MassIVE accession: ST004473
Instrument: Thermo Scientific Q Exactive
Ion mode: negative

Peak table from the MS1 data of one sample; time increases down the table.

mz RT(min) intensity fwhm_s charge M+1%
821.004 6.50 5.8e4 37 - -
924.348 6.50 5.1e4 17 - -
171.056 6.50 4.2e4 13 - -
154.062 6.53 1.2e5 52 - -
730.669 6.53 1.1e5 44 - -
221.042 6.53 8.0e4 47 - -
70.965 6.53 6.6e4 10 - -
143.028 6.53 6.2e4 10 - -
141.030 6.53 6.1e4 10 - -
494.484 6.53 5.0e4 20 - -
74.024 6.55 1.2e5 50 - -
179.094 6.55 5.0e4 13 - -
355.485 6.55 4.6e4 44 - -
135.031 6.55 4.5e4 27 - -
184.000 6.55 4.2e4 9 - -
172.098 6.55 4.1e4 13 - -
269.213 6.57 5.0e4 26 - -
215.071 6.60 9.0e4 21 - -
118.041 6.62 3.2e5 52 - -
447.319 6.62 2.0e5 11 - -
203.052 6.62 1.7e5 23 - -
293.176 6.62 1.3e5 49 - -
365.247 6.62 9.5e4 75 - -
555.322 6.62 8.3e4 21 - -
787.666 6.62 6.8e4 20 - -
218.934 6.62 6.5e4 41 - -
661.995 6.62 6.5e4 39 - -
755.507 6.62 5.2e4 10 - -
733.331 6.62 4.9e4 13 - -
89.942 6.62 4.3e4 19 - -
329.153 6.62 4.1e4 14 - -
165.078 6.65 2.5e5 21 - -
137.083 6.65 8.1e4 24 - -
696.998 6.65 5.8e4 30 - -
391.653 6.67 7.7e4 30 - -
622.666 6.67 6.1e4 24 - -
925.013 6.69 7.9e4 10 - -
534.992 6.69 5.8e4 13 - -
566.999 6.69 5.8e4 17 - -
392.985 6.69 5.3e4 31 - -
